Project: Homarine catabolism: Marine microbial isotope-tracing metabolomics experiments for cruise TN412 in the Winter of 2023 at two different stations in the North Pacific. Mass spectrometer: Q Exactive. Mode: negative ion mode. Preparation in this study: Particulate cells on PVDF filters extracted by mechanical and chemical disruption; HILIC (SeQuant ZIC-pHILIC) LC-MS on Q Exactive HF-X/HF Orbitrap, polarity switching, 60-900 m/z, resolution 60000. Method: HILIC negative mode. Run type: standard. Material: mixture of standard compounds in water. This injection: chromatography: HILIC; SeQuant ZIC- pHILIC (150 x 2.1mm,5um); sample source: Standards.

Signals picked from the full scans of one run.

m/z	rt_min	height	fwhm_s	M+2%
87.019	0.08	2.1e5	3	-
171.067	0.08	1.6e5	8	-
99.925	0.08	1.1e5	7	-
246.930	0.10	7.9e4	10	-
114.934	0.13	1.2e5	5	-
139.937	0.13	8.3e4	4	-
109.941	0.13	7.5e4	14	-
82.960	0.13	6.9e4	21	-
138.910	0.13	3.1e4	5	-
98.948	0.15	1.1e5	19	-
144.975	0.15	9.5e4	26	-
63.991	0.15	8.8e4	20	-
184.967	0.15	6.3e4	18	-
62.984	0.15	6.0e4	8	-
116.933	0.15	5.8e4	20	-
96.987	0.15	5.0e4	8	-
145.983	0.15	4.4e4	28	-
294.904	0.16	1.7e5	33	-
250.037	0.16	4.0e4	22	-
61.017	0.18	1.6e5	5	-
116.958	0.18	8.2e4	39	-
212.132	0.18	4.3e4	5	-
93.017	0.18	2.9e4	7	-
204.913	0.19	1.4e5	38	-
61.115	0.19	1.4e5	17	-
61.017	0.19	1.2e5	6	-
310.878	0.19	5.1e4	38	-
169.928	0.19	4.6e4	21	-
182.931	0.19	4.4e4	33	-
167.931	0.21	1.0e5	30	-
244.906	0.21	8.4e4	26	-
95.985	0.21	4.9e4	11	-
212.876	0.21	3.9e4	13	-
61.027	0.23	6.7e4	14	-
416.842	0.23	5.0e4	47	-
165.019	0.23	4.0e4	5	-
506.832	0.23	2.8e4	11	-
130.040	0.24	6.9e4	5	-
311.169	0.24	3.9e4	6	-
334.896	0.26	1.1e5	34	-
101.980	0.26	4.9e4	39	-
312.012	0.27	4.6e4	26	-
160.949	0.27	3.9e4	15	-
440.861	0.29	4.7e4	27	-
272.019	0.29	4.3e4	16	-
80.011	0.32	1.9e5	38	-
61.017	0.33	1.8e5	5	-
75.993	0.33	3.4e4	7	-
105.045	0.37	1.2e5	10	-
145.051	0.37	1.2e5	13	-
68.013	0.37	1.1e5	5	-
148.051	0.37	8.1e4	9	-
99.019	0.37	5.6e4	9	-
350.870	0.38	4.9e4	41	-
400.868	0.40	9.4e4	32	-
311.169	0.41	3.6e4	10	-
82.040	0.43	1.2e5	11	-
87.008	0.43	5.2e4	21	-
133.032	0.43	3.0e4	13	-
145.122	0.48	3.5e4	5	-
228.070	0.49	4.6e4	15	-
111.019	0.49	4.3e4	14	-
312.902	0.49	3.7e4	9	-
61.017	0.51	1.3e5	6	-
139.975	0.51	4.2e4	12	-
75.993	0.51	3.5e4	6	-
114.935	0.54	7.7e4	12	-
76.990	0.57	3.4e4	11	-
123.915	0.57	2.9e4	9	-
95.975	0.59	3.9e4	10	-
211.278	0.59	3.5e4	17	-
96.976	0.59	3.3e4	6	-
72.992	0.59	2.5e4	10	-
61.002	0.60	1.2e5	8	-
160.949	0.60	3.0e4	18	-
214.081	0.62	1.5e5	8	-
283.630	0.62	4.0e4	41	-
227.202	0.62	3.3e4	7	-
311.169	0.63	4.2e4	6	-
169.928	0.63	2.4e4	10	-
456.834	0.63	2.4e4	7	-
145.051	0.65	1.8e5	4	-
105.045	0.65	1.7e5	5	-
121.051	0.65	1.6e5	5	-
120.056	0.65	1.5e5	7	-
107.043	0.65	1.0e5	5	-
141.001	0.65	1.0e5	22	-
130.040	0.65	9.8e4	5	-
118.040	0.65	9.4e4	5	-
133.051	0.65	9.4e4	5	-
159.067	0.65	7.9e4	7	-
114.935	0.65	6.4e4	11	-
96.056	0.65	6.3e4	5	-
111.019	0.65	5.2e4	12	-
107.024	0.65	4.5e4	5	-
139.937	0.66	3.3e4	8	-
96.008	0.66	3.2e4	8	-
212.132	0.68	5.2e4	94	-
65.013	0.70	2.1e5	6	-
99.019	0.70	4.1e4	8	-
221.154	0.70	3.7e4	11	-
377.984	0.70	3.3e4	7	-
61.036	0.71	6.8e4	32	-
239.113	0.73	3.4e4	38	-
239.107	0.73	2.5e4	12	-
215.009	0.74	3.5e4	15	-
440.861	0.74	2.7e4	8	-
115.003	0.76	4.0e4	9	-
96.976	0.76	2.2e4	5	-
99.044	0.79	4.7e4	7	-
123.916	0.79	2.4e4	7	-
114.935	0.82	6.7e4	6	-
117.091	0.84	1.1e5	70	-
146.024	0.84	4.5e4	23	-
65.013	0.85	1.6e5	20	-
101.023	0.85	3.9e4	27	-
61.002	0.87	1.8e5	4	-
221.154	0.87	3.5e4	19	-
98.948	0.87	2.5e4	5	-
81.045	0.89	9.1e4	7	-
95.024	0.89	5.8e4	10	-
134.035	0.89	5.5e4	10	-
157.011	0.89	4.2e4	13	-
171.067	0.89	3.9e4	11	-
138.066	0.89	3.7e4	9	-
227.202	0.89	3.3e4	13	-
85.998	0.89	3.0e4	11	-
76.990	0.89	2.8e4	6	-
63.991	0.90	3.6e4	16	-
87.008	0.90	3.1e4	23	-
78.918	0.92	4.4e4	43	-
129.055	0.92	3.5e4	14	-
109.040	0.93	2.1e5	9	-
293.176	0.93	6.5e4	94	-
110.035	0.93	6.0e4	10	-
112.984	0.93	3.1e4	10	-
74.992	0.95	1.8e5	87	-
228.069	0.95	3.3e4	9	-
272.019	0.95	3.3e4	24	-
109.941	0.96	3.4e4	5	-
325.184	0.96	3.0e4	6	-
122.967	0.98	1.6e5	51	-
311.169	0.98	4.3e4	24	-
96.008	0.99	3.6e4	18	-
238.128	1.01	4.1e4	57	-
283.630	1.01	3.8e4	10	-
211.278	1.04	3.7e4	27	-
101.980	1.04	3.3e4	10	-
138.940	1.04	2.9e4	7	-
239.107	1.04	2.6e4	23	-
141.001	1.07	9.1e4	15	-
157.011	1.07	3.4e4	8	-
90.970	1.07	2.5e4	8	-
145.051	1.09	8.0e4	7	-
136.051	1.09	5.6e4	8	-
82.029	1.09	5.4e4	6	-
129.055	1.09	3.3e4	7	-
61.036	1.12	8.3e4	175	-
214.081	1.15	1.6e5	23	-
246.930	1.15	4.8e4	18	-
82.960	1.15	3.4e4	13	-
227.202	1.20	3.3e4	5	-
99.044	1.21	3.7e4	18	-
112.984	1.21	3.6e4	9	-
129.055	1.23	3.6e4	7	-
101.023	1.23	3.4e4	11	-
311.169	1.26	4.1e4	7	-
312.012	1.28	5.0e4	50	-
239.060	1.28	3.8e4	7	-
96.008	1.28	2.9e4	9	-
377.984	1.29	2.6e4	9	-
545.101	1.31	1.4e5	13	-
114.935	1.31	6.9e4	16	-
272.019	1.31	3.4e4	10	-
109.941	1.31	2.9e4	7	-
117.091	1.32	9.5e4	113	-
123.917	1.32	2.4e4	6	-
61.002	1.34	1.1e5	10	-
290.140	1.36	9.5e4	11	-
92.024	1.37	2.1e5	5	-
132.056	1.37	1.8e5	5	-
214.081	1.37	1.4e5	9	-
68.013	1.37	1.4e5	8	-
163.062	1.37	1.3e5	7	-
82.029	1.37	1.2e5	6	-
110.035	1.37	1.0e5	9	-
136.051	1.37	1.0e5	7	-
133.051	1.37	9.7e4	14	-
111.055	1.37	9.0e4	12	-
239.067	1.37	8.4e4	9	-
123.055	1.37	7.9e4	16	-
95.024	1.37	7.4e4	9	-
138.066	1.37	7.3e4	13	-
212.876	1.37	4.3e4	38	-
100.039	1.37	3.6e4	9	-
81.045	1.39	1.0e5	6	-
150.066	1.39	8.2e4	7	-
159.067	1.39	7.2e4	7	-
148.051	1.39	7.0e4	12	-
65.997	1.39	6.6e4	7	-
